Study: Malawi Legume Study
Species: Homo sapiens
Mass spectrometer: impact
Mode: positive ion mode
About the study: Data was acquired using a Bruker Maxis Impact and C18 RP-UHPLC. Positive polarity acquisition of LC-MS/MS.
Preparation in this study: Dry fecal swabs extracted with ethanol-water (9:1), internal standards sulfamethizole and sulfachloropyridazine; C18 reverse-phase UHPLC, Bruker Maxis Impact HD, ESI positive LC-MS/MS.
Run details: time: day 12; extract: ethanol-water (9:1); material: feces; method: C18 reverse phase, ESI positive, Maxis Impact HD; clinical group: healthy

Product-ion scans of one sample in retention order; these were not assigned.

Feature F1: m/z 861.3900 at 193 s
s (>40%): m/z 861.3926
m (10-40%): m/z 102.8932; 141.1051; 157.1299; 159.0869; 181.1163; 196.0755; 290.1596; 391.1740; 444.8279; 467.1247; 487.0920; 531.2449; 550.5729; 555.1258; 582.8284; 587.1412; 613.2513; 658.3588; 824.9949; 850.8586; 856.6697

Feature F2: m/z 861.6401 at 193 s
s (>40%): m/z 861.6419
m (10-40%): m/z 186.0809; 187.0907; 197.0999; 204.0816; 366.1383; 622.0313; 658.3798; 705.4879; 798.8777; 849.5459; 857.8799
w (<10%): m/z 112.0787; 168.0669; 215.0867; 316.0543; 335.2044; 417.5085; 483.6945; 568.1158; 745.2010; 760.0672

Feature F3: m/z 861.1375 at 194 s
s (>40%): m/z 861.1432
m (10-40%): m/z 130.0642; 136.0731; 162.0565; 204.0857; 349.1579; 825.9054; 850.4113; 854.6456; 856.6484
w (<10%): m/z 120.0822; 138.0585; 279.0745; 316.8686; 366.1382; 462.9895; 689.3696; 718.1317; 799.0245; 829.5645; 850.1384; 858.9074

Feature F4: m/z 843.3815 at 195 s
s (>40%): m/z 843.3758
m (10-40%): m/z 84.0474; 120.0796; 130.0641; 136.0783; 162.0539; 175.0415; 190.0483; 204.0825; 246.0086; 334.0936; 336.1093; 352.0967; 419.9409; 432.2451; 494.0989; 546.3660; 587.1773; 812.7947; 839.3152; 839.3935; 839.7260

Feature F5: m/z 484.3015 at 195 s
s (>40%): m/z 484.3013
m (10-40%): m/z 156.0773
w (<10%): m/z 110.0723; 165.1262; 174.1248; 187.1036; 193.0510; 195.1109; 208.1361; 241.0424; 257.1827; 271.1401; 274.1409; 315.1451; 340.0293; 365.9922; 419.4946; 438.2990; 439.2988; 465.2740; 466.2841; 478.5609

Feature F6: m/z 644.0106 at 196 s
s (>40%): m/z 644.0098
m (10-40%): m/z 641.0040
w (<10%): m/z 147.0448; 211.1115; 231.0258; 279.1348; 387.1097; 391.1823; 506.4923; 509.3127; 544.7042; 602.0180; 602.9880; 622.0402; 627.2099; 640.8999; 641.2087; 641.3229; 641.5018; 641.6803; 642.1542; 642.2928

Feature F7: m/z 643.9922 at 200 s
s (>40%): m/z 147.0481; 562.0163; 602.0298; 640.9981
m (10-40%): m/z 109.0291; 121.1047; 185.9440; 226.1111; 299.0522; 311.0588; 330.1291; 365.1429; 525.6843; 546.6238; 588.2845; 607.0361; 610.5858; 622.0181; 639.3629; 641.3928; 642.1063; 642.3150

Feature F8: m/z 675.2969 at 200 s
s (>40%): m/z 120.0812; 675.3015
m (10-40%): m/z 86.0982; 99.0441; 130.0665; 136.0729; 159.0907; 186.1249; 199.1154; 201.1137; 266.0810; 280.1383; 284.0898; 437.7039; 467.2455; 471.9287; 481.5611; 512.8826; 624.8259; 651.6900; 669.3245; 669.5225

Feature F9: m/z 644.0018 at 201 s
s (>40%): m/z 644.0114
m (10-40%): m/z 602.0228; 640.9963
w (<10%): m/z 132.1033; 177.0651; 237.9668; 274.9310; 303.9853; 319.7391; 349.1014; 353.9575; 359.1172; 368.1515; 381.0264; 485.2492; 504.1397; 531.1844; 534.7367; 538.6396; 541.9949; 567.3024; 641.4876

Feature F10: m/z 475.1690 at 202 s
s (>40%): m/z 299.1355; 475.1648
m (10-40%): m/z 271.1425; 300.1400
w (<10%): m/z 171.0773; 209.0827; 237.0952; 239.1201; 252.0092; 286.2237; 291.1960; 329.0889; 338.1140; 377.7052; 394.7212; 424.0923; 424.2385; 425.1240; 432.0587; 436.7114; 445.1578; 464.2003

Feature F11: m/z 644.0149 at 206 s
s (>40%): m/z 644.0107
m (10-40%): m/z 602.0270; 641.0040; 641.5043
w (<10%): m/z 163.0443; 183.0404; 204.1129; 233.0871; 243.0931; 251.0646; 265.0894; 274.9343; 303.1412; 312.9568; 338.9987; 391.0998; 426.2812; 504.1701; 518.0199; 592.5010; 637.9592; 642.0132

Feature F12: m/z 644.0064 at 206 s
s (>40%): m/z 644.0126
m (10-40%): m/z 602.0215; 641.0062
w (<10%): m/z 146.0564; 177.0950; 207.0672; 255.1710; 282.0208; 399.1394; 435.1352; 490.0804; 504.1581; 522.5837; 528.1763; 531.5588; 560.5158; 581.0156; 622.0336; 639.9769; 641.2358; 641.5048; 642.0106

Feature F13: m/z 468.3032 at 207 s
s (>40%): m/z 156.0730; 468.3050
m (10-40%): m/z 110.0715; 332.1948; 344.1671; 362.7274; 400.2333; 404.4461; 406.6727; 420.2904; 421.2592; 427.4787; 466.2896
w (<10%): m/z 159.1115; 164.0371; 167.0704; 167.0884; 250.0571; 253.1222; 294.9579; 415.3145; 425.9068

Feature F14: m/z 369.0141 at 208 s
s (>40%): m/z 247.9316; 349.0027; 358.0045
m (10-40%): m/z 121.0864; 201.1238; 208.9900; 210.0839; 229.9195; 245.9350; 246.9152; 260.1421; 266.1688; 269.9346; 271.9681; 299.0240; 312.2027; 318.9838; 328.0010; 338.6708; 348.7190; 353.9331; 367.2049

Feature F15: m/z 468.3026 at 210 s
s (>40%): m/z 468.3077
m (10-40%): m/z 110.0740; 156.0744; 229.1469; 347.1747; 450.2508; 466.2947
w (<10%): m/z 86.0983; 125.0194; 146.0562; 147.0375; 182.1069; 204.9922; 229.9343; 241.0417; 258.2558; 264.1288; 291.0774; 377.6992; 384.2614; 417.1799; 431.3131

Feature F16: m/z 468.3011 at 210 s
s (>40%): m/z 468.3051
m (10-40%): m/z 110.0713; 156.0761
w (<10%): m/z 81.0725; 157.0808; 167.1008; 169.1268; 181.1265; 195.1137; 201.1156; 209.0122; 211.1521; 225.0993; 229.1522; 253.1084; 343.1739; 378.0385; 420.2057; 422.1808; 426.9661; 451.1927; 466.2924

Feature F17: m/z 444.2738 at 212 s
s (>40%): m/z 444.2719
m (10-40%): m/z 267.1852; 284.1871; 379.0592; 426.2277; 442.1986
w (<10%): m/z 119.0091; 159.1151; 205.1395; 257.0511; 287.0827; 339.1027; 347.1794; 358.0739; 419.6957; 421.9462; 423.2694; 426.2005; 427.1964; 429.9518; 441.6826; 442.0512

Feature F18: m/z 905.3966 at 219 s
s (>40%): m/z 905.3984
m (10-40%): m/z 597.2314
w (<10%): m/z 178.0401; 181.0449; 201.1025; 299.1377; 338.1190; 588.0398; 598.2451; 598.6662; 611.2219; 617.2394; 625.7864; 628.0049; 644.8071; 649.1945; 682.2614; 693.0084; 717.6682; 847.1450; 902.2597; 903.3951

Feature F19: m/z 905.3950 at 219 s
s (>40%): m/z 905.3958
w (<10%): m/z 132.9764; 185.1344; 191.1428; 199.0572; 211.0762; 213.1055; 258.1030; 299.1381; 336.1198; 352.0953; 379.2964; 408.3470; 474.1752; 489.2054; 503.8428; 583.1945; 591.2282; 598.2161; 756.6239; 767.3486; 903.3748

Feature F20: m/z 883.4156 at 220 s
s (>40%): m/z 323.0910; 439.1797; 617.2421; 618.2477; 883.4214
m (10-40%): m/z 162.0566; 187.1052; 201.0665; 250.1402; 298.1054; 313.0870; 324.0867; 398.1966; 422.1620; 440.1829; 461.1772; 593.2137; 619.2600; 777.7729; 788.9520; 792.7175; 880.3049

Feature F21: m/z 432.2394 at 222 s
s (>40%): m/z 432.2428
m (10-40%): m/z 304.1181; 414.2385; 415.2339; 416.2464
w (<10%): m/z 143.1230; 155.1045; 190.1271; 196.1099; 211.1327; 222.0587; 240.1034; 247.9355; 275.1945; 287.1470; 304.0686; 306.1840; 334.7905; 369.2262; 391.1314; 396.2216; 398.2253

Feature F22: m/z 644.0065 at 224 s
s (>40%): m/z 644.0060
m (10-40%): m/z 520.2379; 602.0275; 641.0049; 641.4968
w (<10%): m/z 151.0676; 171.0715; 175.0362; 209.1322; 215.0522; 215.0844; 296.8766; 313.1107; 363.0742; 404.1139; 415.2086; 462.1657; 486.2665; 501.9879; 502.2077; 619.7512; 622.0312

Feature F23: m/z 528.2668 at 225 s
s (>40%): m/z 412.2798
m (10-40%): m/z 76.0420; 126.0208; 145.0972; 158.0813; 185.1353; 213.0365; 213.1601; 214.1332; 215.1406; 225.1606; 229.0644; 257.1658; 303.1682; 319.2388; 337.2505; 338.2538; 412.4958; 444.9912; 469.7094; 486.0497; 511.2528

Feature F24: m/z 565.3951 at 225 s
s (>40%): m/z 565.3964
w (<10%): m/z 90.9795; 147.1177; 157.0969; 158.0987; 177.0534; 187.9445; 204.0998; 209.1493; 213.1606; 277.2151; 299.1659; 309.0562; 311.0101; 423.2338; 442.2891; 451.1644; 486.2686; 504.7095; 525.1889; 529.5587; 563.3343

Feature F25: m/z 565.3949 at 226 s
s (>40%): m/z 565.3966
w (<10%): m/z 115.0967; 133.0983; 161.0981; 191.0861; 210.1481; 257.0383; 299.1418; 315.1147; 333.0023; 373.1848; 409.2192; 448.3165; 450.2261; 464.2300; 466.0977; 466.1626; 504.2558; 517.9857; 547.3726; 563.2663; 563.3476

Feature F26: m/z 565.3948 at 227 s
s (>40%): m/z 565.3928
w (<10%): m/z 149.0607; 175.1164; 177.0537; 342.1958; 369.7307; 416.0986; 426.1502; 447.2936; 474.0819; 478.4880; 480.9163; 484.1107; 492.1736; 494.3418; 530.3810; 543.1929; 544.1334; 547.3870; 554.3039; 562.3776; 563.3554

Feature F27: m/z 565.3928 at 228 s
s (>40%): m/z 565.3946
w (<10%): m/z 132.0927; 151.0772; 209.1308; 213.1607; 293.2238; 301.2123; 314.1903; 337.2465; 353.2505; 359.2348; 443.2803; 445.2397; 464.2795; 470.2843; 472.2280; 482.1899; 494.3365; 504.9736; 525.1760; 547.3762; 563.3559

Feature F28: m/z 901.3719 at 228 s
s (>40%): m/z 901.3630
w (<10%): m/z 144.0098; 177.0523; 179.0687; 190.0469; 207.0598; 208.9780; 326.1288; 352.2549; 391.1902; 413.0024; 503.1850; 513.1558; 541.5757; 567.2101; 589.2574; 681.6663; 685.2640; 686.8686; 709.7773; 759.7640; 884.7447

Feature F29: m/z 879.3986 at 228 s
s (>40%): m/z 177.0524; 323.0850; 439.1849
m (10-40%): m/z 145.0248; 178.0566; 221.0588; 248.1269; 257.0613; 263.0723; 324.0858; 334.0959; 411.1935; 421.1936; 440.1903; 474.5624; 527.3319; 598.2398; 615.2444; 651.4839; 777.1725; 846.7634
w (<10%): m/z 313.0991

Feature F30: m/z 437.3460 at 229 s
s (>40%): m/z 382.3104; 418.3326; 437.3409
m (10-40%): m/z 121.1038; 129.1154; 156.0966; 165.1236; 166.1264; 169.0853; 177.0480; 197.1293; 211.1461; 227.1816; 253.1931; 265.0787; 325.1600; 347.2719; 364.2999; 383.3089; 400.3187; 401.3178; 419.3341

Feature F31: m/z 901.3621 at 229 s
s (>40%): m/z 901.3704
m (10-40%): m/z 484.7363
w (<10%): m/z 201.1046; 211.1087; 216.0864; 242.9502; 260.1185; 277.1457; 301.1273; 334.9002; 426.1586; 441.2404; 519.1093; 586.9818; 595.2083; 616.6294; 622.0249; 663.8225; 704.2778; 837.0978; 849.9441; 894.0411

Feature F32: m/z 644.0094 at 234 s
s (>40%): m/z 644.0087
m (10-40%): m/z 602.0118; 641.0006
w (<10%): m/z 256.2139; 268.9875; 273.1673; 323.1379; 332.1682; 352.9465; 354.0357; 404.1945; 415.3208; 430.2001; 434.9879; 543.0159; 557.0918; 567.2354; 574.2591; 613.3604; 622.0117; 631.2935; 641.8456

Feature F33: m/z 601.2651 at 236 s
s (>40%): m/z 299.1389
m (10-40%): m/z 271.1389; 301.1511
w (<10%): m/z 82.8981; 199.1028; 211.1190; 255.1104; 277.0998; 300.1283; 303.1324; 354.0590; 426.1855; 466.1870; 479.0291; 498.7534; 524.2729; 525.2919; 566.2442; 571.5033; 578.2123; 582.2973; 587.4062

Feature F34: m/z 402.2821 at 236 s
s (>40%): m/z 402.2852
m (10-40%): m/z 155.1423; 163.1445; 377.0038
w (<10%): m/z 85.0255; 115.9591; 116.9690; 137.1317; 138.1342; 195.0471; 199.2177; 237.0156; 282.2036; 289.0960; 331.9581; 339.2109; 345.6702; 366.3094; 368.2384; 375.6532; 384.0110; 400.3092

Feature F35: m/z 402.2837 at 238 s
s (>40%): m/z 402.2807
m (10-40%): m/z 155.1426
w (<10%): m/z 82.0627; 85.0283; 95.0859; 97.0693; 121.1015; 135.0842; 144.0962; 163.1432; 181.1547; 205.1691; 246.1554; 259.1459; 316.1008; 316.9918; 330.1224; 344.6631; 345.9902; 368.0036; 378.0147; 395.9554

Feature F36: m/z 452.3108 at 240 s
s (>40%): m/z 452.3093
m (10-40%): m/z 156.0748; 355.2650; 406.3047
w (<10%): m/z 90.0576; 110.0722; 117.0713; 123.0793; 133.1017; 135.1162; 145.1020; 159.1168; 161.1349; 166.1221; 187.1470; 211.1488; 245.0609; 245.1484; 336.9968; 356.2507; 373.2715; 450.3007

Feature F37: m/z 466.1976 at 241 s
s (>40%): m/z 466.1999
m (10-40%): m/z 135.1162; 139.1081; 156.0745; 195.0509; 375.1639; 379.2943; 393.1666; 397.3012; 405.1171; 415.3170; 416.3181; 422.3011; 433.3320; 447.2306; 455.4909; 464.2627
w (<10%): m/z 196.1181; 213.1608; 241.2018; 273.2352; 350.1086

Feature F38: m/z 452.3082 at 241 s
s (>40%): m/z 452.3086
m (10-40%): m/z 156.0756; 355.2650
w (<10%): m/z 110.0706; 112.0924; 121.1042; 128.9949; 131.0836; 140.0670; 145.0945; 171.1182; 213.1558; 245.1530; 271.2290; 299.1350; 356.2789; 373.2729; 408.3224; 424.1880; 442.7238; 446.1343; 450.2920

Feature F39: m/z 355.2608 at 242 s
s (>40%): m/z 355.2617
w (<10%): m/z 81.0700; 107.0849; 119.0864; 131.0850; 135.1236; 145.1015; 155.1399; 159.1197; 167.1098; 173.1357; 185.1363; 191.0691; 213.1633; 245.1500; 247.1665; 259.1624; 261.1834; 299.1883; 337.2494; 339.7275; 353.2325

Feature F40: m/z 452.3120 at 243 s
s (>40%): m/z 452.3115
m (10-40%): m/z 156.0743; 450.2900
w (<10%): m/z 110.0713; 174.0890; 192.9854; 227.1105; 234.0093; 238.9154; 279.1432; 289.2326; 341.2912; 355.2568; 357.2688; 359.2455; 398.1314; 401.2964; 404.2841; 406.2972; 414.3038; 419.3169; 422.2048

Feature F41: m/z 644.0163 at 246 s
s (>40%): m/z 644.0110
m (10-40%): m/z 405.0623; 412.3083; 602.0237; 641.0090
w (<10%): m/z 86.0997; 140.0708; 147.0491; 169.1326; 215.0513; 221.0093; 227.8784; 249.0759; 265.1505; 267.1150; 290.9439; 304.1907; 345.0518; 386.1294; 422.2348; 552.2831; 639.1252

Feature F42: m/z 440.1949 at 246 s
s (>40%): m/z 145.0267; 177.0522
m (10-40%): m/z 201.0509; 265.0880; 270.1842; 291.1339; 351.0884
w (<10%): m/z 93.0715; 117.0355; 130.0867; 146.9980; 147.0447; 195.1159; 203.0929; 248.9618; 276.2139; 293.2280; 308.0589; 321.0456; 324.2243; 326.1002; 362.1804

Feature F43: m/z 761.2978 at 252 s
s (>40%): m/z 299.1373; 475.1750
m (10-40%): m/z 297.1177; 300.1463; 476.1654; 583.2556; 584.2567; 585.2762; 695.9952; 759.2468; 759.2908
w (<10%): m/z 158.9128; 238.1070; 253.1322; 301.1190; 335.1296; 353.1033; 477.1839; 511.2122; 568.8549; 759.4386; 761.2922

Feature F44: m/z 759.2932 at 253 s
s (>40%): m/z 297.1255; 299.1366; 300.1432; 475.1668; 583.2540; 759.2913
m (10-40%): m/z 197.1101; 213.1577; 225.9821; 241.1305; 269.1276; 279.1133; 310.0724; 343.1706; 393.0943; 414.2977; 479.1079; 584.2657; 585.2669; 622.0294; 724.2791; 744.2929

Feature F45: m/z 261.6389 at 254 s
s (>40%): m/z 223.1129; 232.1207; 241.1216
m (10-40%): m/z 127.0206; 147.1136; 174.1424; 183.0824; 184.0939; 199.1480; 214.1135; 222.1105; 230.1008; 245.2206; 250.1293
w (<10%): m/z 91.0582; 158.0561; 162.0634; 169.0673; 171.0803; 197.0787; 231.1107; 240.0536

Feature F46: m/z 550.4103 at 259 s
s (>40%): m/z 550.4160
m (10-40%): m/z 80.0579; 110.9774; 147.0426; 175.1465; 217.1941; 321.2238; 342.0824; 382.0945; 399.0834; 411.2911; 429.2598; 450.3704; 452.3095; 486.3860; 496.3740; 504.4060; 507.9984; 511.5678; 516.3262; 547.2925; 548.0527

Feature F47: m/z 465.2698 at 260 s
s (>40%): m/z 279.2296; 447.2534
m (10-40%): m/z 81.0718; 110.0700; 133.0996; 141.0422; 169.0366; 175.1102; 215.1699; 217.1618; 219.1377; 251.1730; 251.2404; 279.1767; 299.1340; 342.1786; 358.2239; 391.2993; 429.2841; 447.3137; 450.2353; 462.2874

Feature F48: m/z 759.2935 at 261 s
s (>40%): m/z 297.1230; 583.2567; 759.2884
m (10-40%): m/z 172.1111; 281.1270; 299.1365; 383.3405; 450.2108; 464.2174; 475.1400; 584.2684; 593.1812
w (<10%): m/z 142.9423; 209.1049; 298.1330; 437.1926; 465.2298; 475.1787; 585.2655; 620.7775; 719.8743; 720.1965

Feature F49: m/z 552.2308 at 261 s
s (>40%): m/z 413.2349; 529.2137
m (10-40%): m/z 395.2186; 396.2215; 414.2337; 431.2462; 493.1899; 511.1985; 530.2174; 531.2191
w (<10%): m/z 133.0963; 142.9413; 269.1024; 415.2187; 432.2358; 494.2041; 512.2057; 512.2689; 513.2293; 550.3107; 550.3491; 550.4240

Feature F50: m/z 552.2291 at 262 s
s (>40%): m/z 413.2350; 529.2092; 530.2149
m (10-40%): m/z 237.0797; 269.1063; 395.2245; 414.2512; 431.2379; 449.2599; 493.1893; 511.2063; 512.2080; 550.4003; 552.2219
w (<10%): m/z 147.0460; 163.1435; 377.2048; 396.2261; 432.2475; 531.2055; 532.3805; 550.2951

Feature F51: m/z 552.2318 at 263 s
s (>40%): m/z 413.2328; 511.2051; 529.2159
m (10-40%): m/z 395.2221; 414.2325; 431.2466; 449.2583; 493.1930; 494.1939; 512.2126; 530.2219; 531.2161; 550.3845
w (<10%): m/z 149.1310; 213.1631; 263.0927; 396.2230; 429.1273; 498.3369; 511.1512; 515.3453; 550.2676

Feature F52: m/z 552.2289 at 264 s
s (>40%): m/z 529.2117
m (10-40%): m/z 395.2270; 413.2340; 431.2454; 493.1899; 511.2021; 530.2188
w (<10%): m/z 251.0941; 397.2745; 414.2409; 432.2471; 449.2530; 497.3347; 512.2024; 531.2081; 532.3766; 533.3842; 550.3814

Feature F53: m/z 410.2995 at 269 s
s (>40%): m/z 114.0665; 410.2987
w (<10%): m/z 81.0716; 112.0472; 115.0702; 121.1001; 123.1151; 133.1029; 151.1444; 159.1162; 161.1293; 203.1394; 207.0546; 224.0412; 333.1102; 337.1563; 345.1436; 356.2643; 373.2695; 392.2874

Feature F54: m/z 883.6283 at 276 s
s (>40%): m/z 475.3396
m (10-40%): m/z 431.2762; 476.3412; 883.6356
w (<10%): m/z 200.0995; 297.1185; 313.1125; 355.2600; 373.2655; 399.3181; 429.2631; 432.2811; 454.3585; 456.2427; 465.2468; 473.3219; 475.2279; 475.2591; 476.1424; 477.3413; 516.3729; 588.5404

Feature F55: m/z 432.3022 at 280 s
s (>40%): m/z 136.0610; 432.2960
m (10-40%): m/z 137.0446; 381.3155
w (<10%): m/z 119.0304; 121.0399; 139.0513; 139.1116; 399.3213; 414.2949; 417.2690; 417.3388; 430.3193

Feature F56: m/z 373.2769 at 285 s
s (>40%): m/z 355.2642
m (10-40%): m/z 145.1022; 147.1142; 159.1153; 212.9134; 227.1815; 227.9198; 247.9351; 308.9325; 308.9880; 338.9991; 349.0031; 349.0315; 356.2656; 357.2694; 357.4233; 359.9623; 373.2754
w (<10%): m/z 110.0992; 254.1907; 291.9343; 325.1142

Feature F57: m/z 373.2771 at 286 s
s (>40%): m/z 355.2621
m (10-40%): m/z 159.1156; 209.9693; 219.1394; 227.1385; 239.1756; 245.1638; 247.9269; 255.2021; 264.9405; 274.9300; 297.9950; 311.9334; 338.9971; 339.7462; 348.0075; 351.9595; 356.2431; 356.2651; 357.2795
w (<10%): m/z 138.9920; 264.0139

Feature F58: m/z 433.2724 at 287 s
s (>40%): m/z 137.0455; 415.2704; 433.2787
m (10-40%): m/z 139.0501; 139.1123; 416.2630; 431.2797
w (<10%): m/z 83.0517; 97.0655; 105.0446; 120.0147; 121.0373; 123.1154; 136.0595; 138.0435; 145.1013; 159.1166; 173.1161; 279.2306; 307.7939; 397.3177; 413.3069

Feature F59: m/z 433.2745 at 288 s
s (>40%): m/z 137.0460; 415.2660
m (10-40%): m/z 136.0609; 139.0500; 295.2239; 399.3168; 415.3195; 416.2738; 431.2747; 431.3179
w (<10%): m/z 80.9531; 81.0721; 123.1184; 137.0952; 139.1096; 140.0709; 146.0270; 151.1133; 183.1393; 411.5034; 421.4807; 425.1874

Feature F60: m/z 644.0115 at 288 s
s (>40%): m/z 644.0129
m (10-40%): m/z 641.0058
w (<10%): m/z 179.1392; 201.1617; 218.9214; 253.8670; 309.1165; 315.1284; 318.2991; 320.6902; 322.1092; 331.1766; 407.0605; 435.0722; 501.0922; 501.2374; 526.2601; 602.0184; 603.0019; 622.0536; 629.9885; 633.0183
